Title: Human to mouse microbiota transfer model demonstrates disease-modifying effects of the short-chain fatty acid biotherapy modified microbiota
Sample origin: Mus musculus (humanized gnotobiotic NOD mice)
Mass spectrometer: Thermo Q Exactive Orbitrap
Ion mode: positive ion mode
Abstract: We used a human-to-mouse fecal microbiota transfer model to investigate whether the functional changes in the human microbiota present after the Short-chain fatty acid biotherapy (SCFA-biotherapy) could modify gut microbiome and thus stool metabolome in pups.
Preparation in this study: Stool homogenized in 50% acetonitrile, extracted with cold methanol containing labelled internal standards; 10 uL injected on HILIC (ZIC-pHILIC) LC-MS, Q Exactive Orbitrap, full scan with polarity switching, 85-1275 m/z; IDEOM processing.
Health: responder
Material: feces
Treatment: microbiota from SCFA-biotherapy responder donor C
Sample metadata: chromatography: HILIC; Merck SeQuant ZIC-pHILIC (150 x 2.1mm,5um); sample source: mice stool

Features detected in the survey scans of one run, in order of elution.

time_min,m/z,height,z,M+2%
8.75,197.0651,1.9e6,-,-
8.75,444.2098,1.7e6,-,-
8.75,216.0697,1.3e6,-,-
8.75,367.1070,1.1e6,-,-
8.75,293.1499,1.1e6,-,-
8.77,448.2182,1.9e6,-,-
8.78,205.0979,1.4e6,-,-
8.78,168.1023,1.2e6,-,-
8.78,308.1216,1.2e6,-,-
8.80,435.2363,2.2e6,-,-
8.81,224.1124,2.1e6,-,-
8.81,188.0382,1.6e6,-,-
8.81,317.1349,1.3e6,-,-
8.83,229.0980,4.7e6,-,-
8.83,210.0975,2.5e6,-,-
8.83,382.1136,2.2e6,-,-
8.83,204.0445,1.4e6,-,-
8.83,268.0933,1.3e6,-,-
8.83,317.1708,1.2e6,-,-
8.83,430.1949,1.2e6,-,-
8.83,281.0774,1.1e6,-,-
8.84,225.1239,4.9e6,-,-
8.84,126.0916,2.2e6,-,-
8.84,344.1988,1.5e6,-,-
8.84,400.1840,1.3e6,-,-
8.84,345.1661,1.1e6,-,-
8.86,284.1488,4.0e6,-,-
8.86,187.1083,2.7e6,-,-
8.86,244.0985,2.2e6,-,-
8.86,215.0923,1.8e6,-,-
8.86,230.1393,1.1e6,-,-
8.87,280.1297,3.3e6,-,-
8.87,343.1507,2.6e6,-,-
8.87,214.0716,2.6e6,-,-
8.87,276.1205,2.0e6,-,-
8.87,316.1380,1.8e6,-,-
8.87,156.0769,1.7e6,-,-
8.87,381.1662,1.3e6,-,-
8.87,233.0925,1.1e6,-,-
8.87,307.1024,1.1e6,-,-
8.89,334.1498,1.2e6,-,-
8.92,304.1394,4.9e6,-,-
8.92,246.0980,3.0e6,-,-
8.92,224.1287,2.8e6,-,-
8.92,167.0456,2.5e6,-,-
8.92,279.0957,1.8e6,-,-
8.92,171.0952,1.3e6,-,-
8.93,204.0872,3.8e6,-,-
8.93,387.1873,2.2e6,-,-
8.93,238.0936,2.0e6,-,-
8.93,331.1293,1.7e6,-,-
8.93,255.0863,1.2e6,-,-
8.93,330.1824,1.1e6,-,-
8.93,167.0820,1.1e6,-,-
8.95,244.0278,1.1e6,-,-
8.96,300.1204,5.7e6,1,-
8.96,292.1911,1.6e6,-,-
8.96,360.1289,1.6e6,-,-
8.96,136.0760,1.5e6,-,-
8.98,260.0922,4.9e6,-,-
8.98,255.1453,1.3e6,-,-
8.98,298.1405,1.3e6,-,-
8.98,144.9825,1.2e6,-,-
8.98,195.1135,1.1e6,-,-
8.99,185.0927,5.4e6,-,-
8.99,268.0813,1.6e6,-,-
8.99,330.1182,1.6e6,-,-
8.99,445.1403,1.4e6,-,-
9.01,318.0981,1.4e6,-,-
9.01,399.1784,1.4e6,-,-
9.01,394.1976,1.2e6,-,-
9.01,281.1255,1.1e6,-,-
9.02,208.0974,4.5e6,-,-
9.02,308.1134,2.4e6,-,-
9.02,313.0900,1.3e6,-,-
9.02,332.1336,1.2e6,-,-
9.02,324.2036,1.1e6,-,-
9.02,161.0923,1.1e6,-,-
9.02,316.1545,1.1e6,-,-
9.02,255.0653,1.0e6,-,-
9.05,333.1445,1.6e6,-,-
9.07,234.0770,4.6e6,-,-
9.07,183.0770,1.5e6,-,-
9.07,181.0723,1.2e6,-,-
9.08,117.0548,3.8e6,-,-
9.08,357.1835,2.4e6,-,-
9.10,332.1598,4.1e6,1,-
9.10,210.0878,4.1e6,-,-
9.10,263.1237,2.6e6,-,-
9.10,99.0554,1.9e6,-,-
9.10,201.0875,1.9e6,-,-
9.10,385.1752,1.5e6,-,-
9.10,285.1078,1.2e6,-,-
9.10,470.2158,1.1e6,-,-
9.11,231.1142,3.3e6,-,-
9.11,176.1286,3.3e6,-,-
9.11,126.0664,2.8e6,-,-
9.11,336.1919,2.5e6,-,-
9.11,253.1551,1.6e6,-,-
9.11,278.1143,1.2e6,-,-
9.11,341.1471,1.0e6,-,-
9.13,296.1622,2.5e6,-,-
9.13,231.0518,1.1e6,-,-
9.14,246.0869,3.9e6,1,-
9.14,320.1974,1.8e6,-,-
9.14,229.0703,1.1e6,-,-
9.16,236.0782,5.0e6,-,-
9.16,349.1606,3.5e6,-,-
9.16,309.2007,2.0e6,-,-
9.16,355.1497,1.4e6,-,-
9.16,168.1024,1.2e6,-,-
9.16,378.1711,1.2e6,-,-
9.16,276.1076,1.1e6,-,-
9.16,369.1399,1.1e6,-,-
9.16,373.2813,1.1e6,-,-
9.18,338.1228,1.5e6,-,-
9.18,341.2629,1.3e6,-,-
9.18,559.1574,1.2e6,-,-
9.19,351.1555,1.8e6,-,-
9.21,284.1248,5.5e6,1,-
9.21,164.0922,5.2e6,-,-
9.21,308.1355,3.2e6,-,-
9.21,159.0768,2.9e6,-,-
9.21,338.1715,2.8e6,-,-
9.21,250.1293,2.4e6,-,-
9.21,293.1862,2.0e6,-,-
9.21,400.1593,1.2e6,-,-
9.21,433.1130,1.1e6,-,-
9.21,359.1810,1.1e6,-,-
9.22,186.1242,1.5e6,-,-
9.22,556.1665,1.4e6,-,-
9.22,185.0814,1.3e6,-,-
9.24,99.0441,3.9e6,-,-
9.24,376.1713,1.6e6,-,-
9.24,220.1084,1.6e6,-,-
9.24,146.0603,1.6e6,-,-
9.24,286.1072,1.3e6,-,-
9.24,701.4941,1.3e6,-,-
9.25,617.1907,2.6e6,1,-
9.25,349.1400,2.0e6,-,-
9.25,374.2368,1.2e6,-,-
9.27,218.1391,2.0e6,-,-
9.27,219.0978,1.9e6,-,-
9.27,179.0820,1.7e6,-,-
9.27,137.0287,1.6e6,-,-
9.27,172.0803,1.4e6,-,-
9.27,364.1522,1.3e6,-,-
9.27,453.2355,1.3e6,-,-
9.27,334.1291,1.1e6,-,-
9.28,216.0698,2.0e6,-,-
9.28,263.1026,1.4e6,-,-
9.28,367.1492,1.2e6,-,-
9.30,326.1223,4.1e6,-,-
9.30,172.1084,3.8e6,-,-
9.30,489.1711,3.1e6,-,-
9.30,293.1100,2.6e6,-,-
9.30,451.1642,2.2e6,-,-
9.30,483.1705,2.0e6,-,-
9.30,406.2083,1.6e6,-,-
9.30,463.1804,1.5e6,-,-
9.30,119.0354,1.5e6,-,-
9.30,142.0502,1.3e6,-,-
9.30,506.1824,1.2e6,-,-
9.31,173.0813,3.2e6,-,-
9.31,137.0558,1.8e6,-,-
9.31,366.2142,1.6e6,-,-
9.31,262.0803,1.4e6,-,-
9.31,318.1815,1.4e6,-,-
9.31,568.8001,1.4e6,-,-
9.31,232.0612,1.2e6,-,-
9.31,532.1450,1.1e6,-,-
9.31,364.1871,1.1e6,-,-
9.33,286.1415,5.4e6,-,-
9.33,184.0609,4.6e6,-,-
9.33,257.1500,2.6e6,-,-
9.33,225.0872,1.7e6,-,-
9.33,492.1840,1.6e6,-,-
9.33,329.1461,1.3e6,-,-
9.33,306.1317,1.1e6,-,-
9.33,479.1890,1.1e6,-,-
9.34,505.1791,4.4e6,-,-
9.34,276.1592,2.4e6,-,-
9.34,455.1169,2.2e6,-,-
9.34,241.0709,2.2e6,-,-
9.34,175.1082,1.7e6,-,-
9.34,239.1230,1.5e6,-,-
9.34,199.1193,1.1e6,-,-
9.36,111.0441,3.5e6,-,-
9.36,215.1246,1.1e6,-,-
9.37,138.0432,4.5e6,-,-
9.37,527.1610,3.5e6,1,-
9.37,523.2273,3.0e6,-,-
9.37,168.0330,2.1e6,-,-
9.37,126.0221,1.9e6,-,-
9.37,218.0927,1.7e6,-,-
9.37,252.1086,1.3e6,-,-
9.37,297.0573,1.1e6,-,-
9.39,269.1494,2.9e6,-,-
9.39,409.1723,2.8e6,-,-
9.39,208.0642,2.4e6,-,-
9.39,360.1652,2.2e6,-,-
9.39,137.0351,1.9e6,-,-
9.39,350.2076,1.5e6,-,-
9.39,395.2165,1.1e6,-,-
9.40,347.1577,2.6e6,-,-
9.40,186.1129,2.3e6,-,-
9.40,198.1131,1.8e6,-,-
9.40,303.1345,1.7e6,-,-
9.40,356.1469,1.3e6,-,-
9.42,262.1654,5.3e6,-,-
9.42,215.0676,2.7e6,-,-
9.42,241.1551,2.5e6,-,-
9.42,227.1281,2.2e6,-,-
9.42,397.1614,1.4e6,-,-
9.42,291.1076,1.4e6,-,-
9.42,255.0977,1.3e6,-,-
9.42,188.0381,1.3e6,-,-
9.42,360.1285,1.2e6,-,-
9.42,245.1386,1.1e6,-,-
9.43,267.1208,2.3e6,-,-
9.43,110.0602,1.6e6,-,-
9.43,329.1832,1.5e6,-,-
9.43,158.0924,1.2e6,-,-
9.45,354.2024,1.6e6,-,-
9.45,209.1182,1.5e6,-,-
9.45,382.2083,1.3e6,-,-
9.46,113.0347,3.8e6,-,-
9.46,224.1033,3.2e6,-,-
9.46,396.1925,2.0e6,1,-
9.46,278.1026,1.3e6,-,-
9.46,277.0855,1.3e6,-,-
9.46,324.1449,1.2e6,-,-
9.46,367.1870,1.1e6,-,-
9.46,313.1538,1.1e6,-,-
9.48,216.1348,5.7e6,-,-
9.48,162.0765,5.0e6,-,-
9.48,225.1237,3.9e6,-,-
9.48,387.1755,3.0e6,-,-
9.48,334.0927,2.8e6,-,-
9.48,100.0758,2.2e6,-,-
9.48,295.1045,1.3e6,-,-
9.48,320.1609,1.3e6,-,-
9.48,288.1240,1.3e6,-,-
9.48,199.0718,1.2e6,-,-
9.49,314.1214,3.2e6,-,-
9.49,379.1709,1.7e6,-,-
9.49,188.1287,1.3e6,-,-
9.49,269.1371,1.2e6,-,-
9.49,424.1755,1.2e6,-,-
9.49,383.1459,1.2e6,-,-
9.51,152.0709,5.5e6,-,-
9.51,196.0837,3.1e6,-,-
9.51,209.0538,2.5e6,-,-
9.51,374.2057,1.5e6,-,-
9.51,324.1676,1.1e6,-,-
9.52,247.0815,1.2e6,-,-
9.52,233.0921,1.2e6,-,-
9.54,231.1342,2.3e6,-,-
9.54,394.1617,1.9e6,-,-
9.54,398.1440,1.6e6,-,-
9.54,328.1388,1.2e6,-,-
9.54,302.0673,1.1e6,-,-
9.54,178.0714,1.1e6,-,-
9.55,328.1612,4.6e6,-,-
9.55,214.1191,2.9e6,-,-
9.55,233.1133,1.8e6,-,-
9.55,310.1499,1.5e6,-,-
9.55,276.1204,1.4e6,-,-
9.57,264.1450,1.3e6,-,-
9.57,481.3028,1.3e6,-,-
9.57,247.1544,1.1e6,-,-
9.57,164.0380,1.1e6,-,-
9.59,201.1239,1.2e6,-,-
9.60,390.1872,2.9e6,-,-
9.60,250.0935,1.6e6,-,-
9.60,235.1083,1.4e6,-,-
9.60,189.0875,1.3e6,-,-
9.62,309.1446,5.1e6,-,-
9.62,274.1290,4.7e6,-,-
9.62,205.1188,2.7e6,-,-
9.62,286.0925,1.8e6,-,-
9.62,518.2099,1.5e6,-,-
9.62,317.1344,1.3e6,-,-
9.62,381.1783,1.2e6,-,-
9.63,412.1690,1.3e6,-,-
9.63,120.0658,1.3e6,-,-
9.63,172.0609,1.2e6,-,-
9.63,227.0665,1.1e6,-,-
9.65,244.0817,1.8e6,-,-
9.65,100.0394,1.4e6,-,-
9.65,275.1022,1.4e6,-,-
9.65,241.0818,1.1e6,-,-
9.66,436.1833,3.0e6,-,-
9.66,333.1159,2.6e6,-,-
9.66,276.1341,1.2e6,-,-
9.66,132.0658,1.1e6,-,-
9.68,238.0711,2.4e6,-,-
9.68,370.1637,2.2e6,-,-
9.68,166.0503,1.8e6,-,-
9.68,266.1139,1.4e6,-,-
9.68,344.1327,1.2e6,-,-
9.69,586.1771,2.5e6,-,-
9.69,278.0641,2.1e6,-,-
9.69,177.0663,1.9e6,-,-
9.69,357.1661,1.3e6,-,-
9.69,243.0976,1.2e6,-,-
9.71,238.0827,4.5e6,-,-
9.71,338.1458,2.0e6,-,-
9.71,170.0928,1.4e6,-,-
9.71,250.1077,1.3e6,-,-
9.71,329.1472,1.2e6,-,-
9.72,292.1402,3.4e6,-,-
9.72,359.1589,1.1e6,-,-
9.74,212.1041,2.6e6,-,-
9.74,203.1032,2.6e6,-,-
9.74,212.1397,1.4e6,-,-
9.75,344.1829,2.7e6,-,-
9.75,249.0855,2.4e6,-,-
9.75,330.2139,2.3e6,-,-
9.75,191.1112,1.7e6,-,-
9.75,264.0733,1.4e6,-,-
9.75,315.1047,1.1e6,-,-
9.77,345.1656,1.7e6,-,-
9.77,236.1135,1.7e6,-,-
9.77,358.1124,1.3e6,-,-
9.77,376.1715,1.1e6,-,-
9.78,270.1333,3.8e6,-,-
9.78,210.1131,3.0e6,-,-
9.78,171.1131,2.7e6,-,-
9.78,217.0715,2.5e6,-,-
9.78,293.1239,2.0e6,-,-
9.78,134.0814,1.9e6,-,-
9.78,254.1241,1.8e6,-,-
9.78,168.0770,1.7e6,-,-
9.78,218.0487,1.3e6,-,-
9.80,191.1029,1.6e6,-,-
9.80,377.1357,1.4e6,-,-
9.81,245.0772,2.6e6,-,-
9.81,209.0926,2.0e6,-,-
9.81,202.0716,2.0e6,-,-
9.81,259.0799,2.0e6,-,-
9.81,138.0551,1.9e6,-,-
9.81,306.1817,1.4e6,-,-
9.81,341.1333,1.3e6,-,-
9.81,421.1619,1.2e6,-,-
9.81,387.2720,1.1e6,-,-
9.83,113.0347,3.6e6,-,-
9.83,231.0977,2.5e6,-,-
9.83,653.3257,1.5e6,-,-
9.83,201.1068,1.1e6,-,-
9.84,260.0668,4.6e6,-,-
9.84,276.1450,1.4e6,-,-
9.84,279.1707,1.3e6,-,-
9.84,371.1815,1.2e6,-,-
9.84,141.1137,1.2e6,-,-
9.84,329.0847,1.1e6,-,-
9.86,161.0924,2.3e6,-,-
9.86,189.0956,1.1e6,-,-
9.86,373.1609,1.1e6,-,-
9.86,363.1550,1.1e6,-,-
9.86,404.1532,1.1e6,-,-
9.87,392.1816,4.9e6,1,-
9.87,164.0745,3.6e6,-,-
9.87,299.1603,1.8e6,-,-
9.87,166.1118,1.6e6,-,-
9.87,525.2679,1.3e6,-,-
9.87,118.0653,1.2e6,-,-
9.87,265.1915,1.2e6,-,-
9.89,286.1281,5.5e6,-,-
9.89,154.0867,5.5e6,-,-
9.89,298.1281,2.0e6,-,-
9.89,166.1070,1.6e6,-,-
9.89,218.1221,1.4e6,-,-
9.89,402.1761,1.2e6,-,-
9.90,103.0542,2.5e6,-,-
9.90,333.1425,1.1e6,-,-
9.90,341.1479,1.1e6,-,-
9.90,396.1769,1.1e6,-,-
9.92,256.1397,4.6e6,-,-
9.92,167.0378,2.3e6,-,-
9.92,149.0601,1.7e6,-,-
9.92,417.2464,1.1e6,-,-
9.92,307.0964,1.1e6,-,-
9.92,371.1460,1.0e6,-,-
9.92,302.1563,1.0e6,-,-
9.93,131.0494,1.7e6,-,-
9.93,210.0508,1.3e6,-,-
9.93,264.0860,1.2e6,-,-
9.93,280.1293,1.2e6,-,-
9.93,173.0925,1.2e6,-,-
9.95,129.1049,3.2e6,-,-
9.95,426.2244,2.8e6,-,-
9.95,209.1286,1.3e6,-,-
9.95,410.1581,1.3e6,-,-
9.95,399.1776,1.1e6,-,-
9.95,532.1446,1.1e6,-,-
9.96,270.1094,4.2e6,-,-
9.96,237.1601,2.9e6,-,-
9.96,282.1332,2.4e6,-,-
9.96,332.1710,1.8e6,-,-
